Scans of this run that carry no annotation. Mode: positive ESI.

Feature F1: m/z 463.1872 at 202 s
strong (>30%): 463.186
medium (5-30%): 342.105
weak (<5%): 134.043 338.198 359.010 406.434 180.109 357.237 120.084 379.088 425.195 140.070 210.119 271.023 292.876 387.465 147.047 294.842

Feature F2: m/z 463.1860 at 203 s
strong (>30%): 463.184
medium (5-30%): 95.084 461.133 402.997 178.972 282.955
weak (<5%): 223.150 398.030 429.303 442.034 173.135 196.943 254.077 260.089 277.106 366.217 248.870 407.976

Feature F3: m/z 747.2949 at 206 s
strong (>30%): 433.176 434.186
medium (5-30%): 739.070 657.451 437.122 464.234 268.948 380.902 445.227 110.069 326.055 408.438 437.249 539.148 429.758 474.772 475.989 490.226

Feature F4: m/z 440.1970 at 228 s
strong (>30%): 177.057
medium (5-30%): 145.028 178.051 366.123 266.164 324.100 238.071 323.134 437.343 140.070 280.181 368.027 371.249 159.029 344.080 397.667 131.085 237.058

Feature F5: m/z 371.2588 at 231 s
strong (>30%): 353.250 371.261
medium (5-30%): 197.134 147.120 354.264 166.079 355.260 335.239 349.919 331.122 336.238 131.085 199.157 227.155 252.189 245.145 353.208 169.096

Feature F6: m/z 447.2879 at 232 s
strong (>30%): 447.285
medium (5-30%): 430.102 177.112 254.163 294.100 255.240 181.165 299.101 445.258 248.913 180.106 189.127 237.180 192.981 373.162 427.259 179.003 319.136

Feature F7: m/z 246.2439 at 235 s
strong (>30%): 246.245
medium (5-30%): 106.087 147.079 203.035 88.073 205.015 97.102 192.988 204.038 134.011 125.084 201.114 177.017 187.003 176.020 211.028 229.176 232.969

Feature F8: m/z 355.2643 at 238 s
strong (>30%): 355.267
medium (5-30%): 187.157 119.085 199.150 160.123 337.195 339.268 195.120 321.117 201.168 114.073 159.121 304.082 144.099 147.117 161.135 289.198 290.147

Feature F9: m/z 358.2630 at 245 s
strong (>30%): 358.261
medium (5-30%): 137.133 163.073 330.153 155.139 161.060 145.053 156.146 234.998 354.056 105.071 210.954 251.179 321.061 301.895 338.047 118.082 289.056

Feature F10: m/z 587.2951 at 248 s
strong (>30%): 343.166 464.224
medium (5-30%): 465.217 587.293 346.191 344.173 462.204 355.265 373.277 463.212 316.145 331.168 348.205 466.227 467.251 553.244 299.138 404.201

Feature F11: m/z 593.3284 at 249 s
strong (>30%): 343.169 593.330 591.319
medium (5-30%): 344.167 590.313 466.232 550.216 467.232 347.198 451.195 527.213 465.226 345.173 177.061 208.860 509.204 547.121
weak (<5%): 180.102

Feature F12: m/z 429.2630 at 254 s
strong (>30%): 429.264
weak (<5%): 417.756 371.261 225.167 383.742 427.255 185.138 101.062 427.407 415.324 157.074 427.355 142.097 347.250 369.014 259.106 425.408 119.083

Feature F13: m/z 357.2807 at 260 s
strong (>30%): 357.282
medium (5-30%): 181.125 215.179 147.112 95.084 247.170 163.149 258.234 355.280 121.101 339.272 85.029 109.101 203.177 167.103 171.115 286.942 223.920

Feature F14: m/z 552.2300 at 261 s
strong (>30%): 529.216 413.241 431.243 511.205 530.213
medium (5-30%): 494.198 395.234 493.202 414.245 396.221 260.129 417.237 411.467 100.078 79.058 209.158 415.240 361.206

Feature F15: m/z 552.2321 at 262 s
strong (>30%): 529.215 493.194 413.238 395.224 431.248
medium (5-30%): 530.218 511.198 414.240 396.229 175.148 251.091 550.407 531.234 513.207 432.250 531.199 349.054 532.398

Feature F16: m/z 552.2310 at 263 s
strong (>30%): 529.216 413.240 511.203 530.217
medium (5-30%): 493.201 414.242 431.247 432.252 395.222 512.212 531.213 494.203 547.233 397.280 357.182 238.116 337.162 552.230

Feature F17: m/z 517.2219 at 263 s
strong (>30%): 142.939 517.224
medium (5-30%): 185.043 515.247 390.088 161.137 184.069 107.053 142.970 273.118 435.972 301.047 423.085 467.657 165.092 189.071 232.929 299.149

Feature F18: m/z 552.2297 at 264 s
strong (>30%): 529.215 530.217
medium (5-30%): 511.203 413.236 395.223 431.248 493.196 414.241 531.217 251.098
weak (<5%): 547.240 432.253 504.205

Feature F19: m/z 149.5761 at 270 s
strong (>30%): 105.034 129.064 131.929 80.049 146.034

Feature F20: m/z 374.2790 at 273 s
strong (>30%): 355.265 356.269
medium (5-30%): 239.181 374.279 213.166 245.154 159.118 337.254 254.205 145.102
weak (<5%): 199.149 227.180 185.133

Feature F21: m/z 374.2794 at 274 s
strong (>30%): 355.265 356.268
medium (5-30%): 374.280 245.155 239.179 337.253 213.165 159.117 199.149
weak (<5%): 273.186 171.118 227.180 254.205

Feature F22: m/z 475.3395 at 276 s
strong (>30%): 475.344
medium (5-30%): 147.121 431.272 109.101 355.266 86.098 376.068 357.286 315.136 313.907 84.048 105.075 411.221 443.327 273.168 280.271 432.004 438.065

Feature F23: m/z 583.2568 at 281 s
strong (>30%): 583.261 297.124
medium (5-30%): 298.128 239.121 237.100 462.202 343.162 580.367 142.940 225.106 226.108 371.171 543.889 479.170 565.237 273.132 430.110 450.201

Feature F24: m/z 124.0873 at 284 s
strong (>30%): 124.089
medium (5-30%): 84.957 112.042 119.991

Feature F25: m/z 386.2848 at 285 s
strong (>30%): 227.223 336.150 347.113 95.085 115.036 367.301 346.014 123.107 307.665 312.982 165.170 103.038 216.187 366.080 371.017 95.069 147.080 85.030

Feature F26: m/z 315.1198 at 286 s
strong (>30%): 149.061
medium (5-30%): 313.121 237.068 150.060 220.166 227.177 159.096 298.272 216.102 212.097 226.178 122.066 219.046 270.963 85.032 172.123 216.895 245.022

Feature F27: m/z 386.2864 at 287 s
strong (>30%): 386.292
medium (5-30%): 85.028 136.125 83.087 358.100 155.109 124.121 228.986 95.086 238.158 87.103 157.017 170.008 195.103 325.117 384.276 235.003 245.124

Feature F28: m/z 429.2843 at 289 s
strong (>30%): 429.283
medium (5-30%): 413.302 84.903 253.170 221.926 411.268 276.921 342.025 153.010 166.160 345.076 200.005 413.361 181.104 109.102 267.216 272.929 167.146

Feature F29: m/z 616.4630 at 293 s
strong (>30%): 616.472 393.972 265.947 233.177 243.943 212.917 213.971 331.955 223.098 117.094 244.925 413.976 175.135 289.949 247.932 540.003 395.232 600.479

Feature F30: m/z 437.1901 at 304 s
strong (>30%): 401.305 417.283 389.165 273.148 329.818 265.162 299.214 346.202 394.131 210.928 399.330 365.203 435.207 171.002 257.946 278.183 332.135 195.067

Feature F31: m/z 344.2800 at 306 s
strong (>30%): 344.283 85.027
medium (5-30%): 105.030 325.252 193.113 144.099 321.041 339.950 303.095 270.092 213.022 258.892 326.263 301.984 95.013 113.061 286.031 307.230

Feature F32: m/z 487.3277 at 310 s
strong (>30%): 487.326
medium (5-30%): 467.268 313.285 438.271 272.214 264.927 484.380 279.046 445.279 197.134 347.758 449.104 109.100 363.233 466.249 261.139 385.469 129.075

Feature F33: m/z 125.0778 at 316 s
strong (>30%): 125.077 84.045
medium (5-30%): 102.970 84.958 81.035 120.982 97.073

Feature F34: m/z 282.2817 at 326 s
strong (>30%): 282.283
medium (5-30%): 133.071 97.100 225.125 85.004 193.965 219.024 210.190 155.145 195.138 249.120 265.224 213.118 128.106 247.209 252.273 222.158 85.101

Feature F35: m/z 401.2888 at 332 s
strong (>30%): 401.289 399.307
medium (5-30%): 133.059 100.078 117.043 341.310 303.107 353.252 383.326 229.059 397.243 159.106 241.197 382.029 121.103 279.084 189.157 357.223

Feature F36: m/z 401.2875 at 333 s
strong (>30%): 401.292
medium (5-30%): 133.063 399.318 257.159 86.105 172.079 268.236 161.127 239.232 124.092 268.118 335.975 260.108 145.066 347.703 274.858 304.876 362.913

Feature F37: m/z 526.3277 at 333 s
strong (>30%): 341.307 364.323 484.553 342.311 336.325 125.092 466.347 501.794 119.087 365.322 413.987 136.931 506.855 446.666 365.144
medium (5-30%): 98.986 104.104 369.814

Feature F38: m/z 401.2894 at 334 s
strong (>30%): 401.290
medium (5-30%): 399.307 133.065 102.058 313.795 358.935 322.005 133.977 366.065 212.206 214.894 247.926 386.322 261.158 270.990 364.313 210.120 246.073

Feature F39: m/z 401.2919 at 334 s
strong (>30%): 401.288
medium (5-30%): 399.318 133.061 383.291 369.016 159.125 252.040 165.053 279.970 382.249 173.062 252.933 322.360 318.978
weak (<5%): 337.213 97.025 233.195 396.020

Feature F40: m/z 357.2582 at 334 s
strong (>30%): 357.261
medium (5-30%): 163.079 324.157 297.192 158.965 171.086 339.237 309.025 250.919 286.111 85.028 228.982
weak (<5%): 201.036 81.072 294.283 355.321 254.204 336.134

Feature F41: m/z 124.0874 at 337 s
strong (>30%): 124.087
medium (5-30%): 107.059

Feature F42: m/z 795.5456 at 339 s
strong (>30%): 795.546
medium (5-30%): 791.585
weak (<5%): 257.010 291.218 692.823 537.510 569.720 156.074 430.159 138.970 509.847 458.802 117.090 617.887 768.231 185.079 793.502 216.983

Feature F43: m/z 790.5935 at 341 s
strong (>30%): 790.601 399.124 773.566
medium (5-30%): 233.180 360.667 432.830 182.090 488.051 732.618 276.049 408.305 86.095 306.162 672.311 269.024 373.028 407.296 455.829

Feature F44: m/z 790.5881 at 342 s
strong (>30%): 175.134 790.577 184.071 451.029 443.053 159.013 551.316 702.990 748.489 118.095 337.108 361.199
medium (5-30%): 788.776 333.714 786.916 441.031 451.958 728.996

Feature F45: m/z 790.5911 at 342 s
strong (>30%): 790.587 184.074
medium (5-30%): 117.091 175.128 775.551 291.224 541.404 612.136 753.045 356.740 473.049 524.388 171.037 289.152 525.989 674.987 568.735 788.040

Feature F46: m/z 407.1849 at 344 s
strong (>30%): 407.182
medium (5-30%): 95.087 256.170 399.660 109.101 123.064 232.135 273.114 117.087 246.965 268.310 327.155 82.034 187.153 331.223 319.307 339.210 343.024

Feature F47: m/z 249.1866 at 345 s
strong (>30%): 249.188
medium (5-30%): 193.126 133.064 217.123 220.028 211.036 238.020 136.933 195.048 164.067 228.058 225.891 207.142 137.065 218.119 156.177 175.106 227.002

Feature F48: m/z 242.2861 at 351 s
strong (>30%): 242.288
medium (5-30%): 99.118 194.055 162.008 175.042 160.990 159.063 85.099 210.108 161.010 181.125 196.939 193.046 114.059

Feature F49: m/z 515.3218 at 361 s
strong (>30%): 515.323
medium (5-30%): 221.025 86.101 313.281 231.028 469.536 337.208 355.217 501.314 265.216 513.274 85.090 184.069 403.111 466.270 513.394 469.310 117.999

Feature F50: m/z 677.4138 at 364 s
strong (>30%): 677.419
medium (5-30%): 538.521 631.412 567.616 343.237 301.156 250.052 645.473 234.993 317.669 338.228 158.054 237.131 390.184 550.090 251.924 538.459 675.478

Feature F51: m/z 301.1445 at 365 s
strong (>30%): 301.145
weak (<5%): 245.080 299.234 81.069 194.957 282.202 270.236 83.083 282.285 284.188 258.280 95.087 254.062 107.082 238.036 99.117 119.050 152.014

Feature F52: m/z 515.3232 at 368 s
strong (>30%): 515.323 459.251
medium (5-30%): 104.106 460.256 313.280 146.985 184.074 341.302 335.281
weak (<5%): 314.251 367.276 415.245 81.068 330.002 507.761 278.150 371.170 158.002

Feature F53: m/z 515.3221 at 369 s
strong (>30%): 515.318 104.107 459.253
medium (5-30%): 313.281 146.984 460.251 341.310 146.962 499.360 413.664 513.288 244.296 145.027 314.267 337.102 149.016 254.998 348.183

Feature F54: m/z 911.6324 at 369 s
strong (>30%): 911.628
medium (5-30%): 741.077 184.075 438.221 569.874 866.596 796.462 717.171 881.400 442.301 87.044 416.241 386.224 401.118 890.355 104.106 414.171 497.339

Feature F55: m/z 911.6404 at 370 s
strong (>30%): 911.627
medium (5-30%): 399.946 907.673 386.962 578.248 588.326 395.273 104.103 422.166 822.014 277.070 496.353 478.131 607.010 800.987 306.151 459.247 501.329

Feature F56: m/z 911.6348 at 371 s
strong (>30%): 911.638
medium (5-30%): 518.324 665.125 512.095 104.106 436.858 525.300 466.094 774.550 325.168 357.830 555.808 222.891 719.483 163.020 224.033 373.130 552.279

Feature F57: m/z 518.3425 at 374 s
strong (>30%): 459.256 104.109 460.260 146.982 184.073
medium (5-30%): 86.094 313.277 516.322 515.306 295.204 257.259 459.203 516.280 162.110 167.977 285.952 313.859 489.219

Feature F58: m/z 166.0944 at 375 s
strong (>30%): 124.088
medium (5-30%): 84.959 144.001 82.025 125.072 108.043 148.054 88.954 148.079 162.010 81.042

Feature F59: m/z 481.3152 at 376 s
strong (>30%): 339.293 340.293
medium (5-30%): 462.318 479.241 308.293 478.353 310.321 162.115 135.116 116.044 91.055 152.134 398.250 251.086 233.174 247.246 303.190 121.100

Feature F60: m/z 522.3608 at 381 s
strong (>30%): 522.359 184.075
medium (5-30%): 104.108 504.338
weak (<5%): 505.356 134.103 125.000

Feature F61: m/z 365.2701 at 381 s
strong (>30%): 365.269
weak (<5%): 297.131 161.140 93.052 276.171 331.046 322.326 231.096 341.242 323.159 362.350 120.084 223.094 360.293 147.115 227.101

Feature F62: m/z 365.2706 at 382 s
strong (>30%): 365.270
weak (<5%): 248.046 206.990 280.063 363.255 347.293 139.149 271.157 215.181 294.298 321.154 295.088 304.172 309.940 145.104 341.679 133.087 277.279

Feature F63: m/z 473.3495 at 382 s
strong (>30%): 473.347
medium (5-30%): 345.244 117.091 299.259 226.819 423.218 433.230 187.940 332.137 225.082 250.140 371.261 372.860 432.831
weak (<5%): 284.160 314.317 335.218 389.207

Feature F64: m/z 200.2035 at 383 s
strong (>30%): 200.202
medium (5-30%): 97.104 83.089 194.971 176.975
weak (<5%): 123.120 85.105 169.112 85.065 84.083 114.093 97.994

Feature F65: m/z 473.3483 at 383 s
strong (>30%): 473.350
medium (5-30%): 123.116 186.996 327.180 361.220 345.241 294.988 299.269 139.053 324.152 435.203 227.947 233.152 471.325 101.069 164.079 207.118 346.251

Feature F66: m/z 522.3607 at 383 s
strong (>30%): 522.359 184.075 104.110
medium (5-30%): 125.002 504.349 341.310 264.277
weak (<5%): 185.082 466.042 363.762 421.273 505.350 506.349 288.242 499.522 519.336 231.147 136.932

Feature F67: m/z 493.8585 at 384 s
strong (>30%): 184.076 104.107
medium (5-30%): 125.002 313.278 135.122 185.075 448.256 233.163 325.104 429.250 488.036 491.292 186.125 235.022 323.953 219.088 478.329 100.078

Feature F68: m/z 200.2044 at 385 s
strong (>30%): 200.204
medium (5-30%): 84.081 82.105 183.151 116.995

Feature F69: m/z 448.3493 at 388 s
strong (>30%): 166.089 120.082 430.334
medium (5-30%): 431.345 315.198 288.169 430.294 83.083 283.175 266.261 412.018 291.162 139.108 165.073 206.897 327.014 247.119 399.053

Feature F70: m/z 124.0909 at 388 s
strong (>30%): 124.088
medium (5-30%): 83.062

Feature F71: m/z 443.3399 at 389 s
strong (>30%): 443.336
medium (5-30%): 373.232 195.047 441.398 441.318 422.277 145.981 149.138 187.898 427.157 400.210 165.092 143.106 175.151 379.178 441.266 125.032 299.260

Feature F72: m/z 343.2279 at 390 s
strong (>30%): 343.224 341.268 163.078
medium (5-30%): 163.011 326.345 187.173 239.198 281.167 341.198 106.049 192.080 306.217 209.086 340.204 151.074 288.925 217.029 257.976

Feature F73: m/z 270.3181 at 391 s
strong (>30%): 270.320
medium (5-30%): 229.130 198.133 139.079 185.133 217.194 254.241 201.122
weak (<5%): 156.012 191.111 160.004 233.224

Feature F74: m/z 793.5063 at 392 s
strong (>30%): 793.504
medium (5-30%): 747.494 184.076 791.618 168.065 789.538 356.152 743.398 748.499 300.269 311.118 413.186 233.028 503.478 780.855 780.577
weak (<5%): 538.547 265.262

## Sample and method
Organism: Homo sapiens
MS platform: impact
Study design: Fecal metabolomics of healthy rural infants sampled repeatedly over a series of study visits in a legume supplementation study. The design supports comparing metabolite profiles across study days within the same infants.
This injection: time: day 24; material: feces; method: C18 reverse phase, ESI positive, Maxis Impact HD; clinical group: healthy; extract: ethanol-water (9:1)
Data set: Malawi Legume Study
Accession: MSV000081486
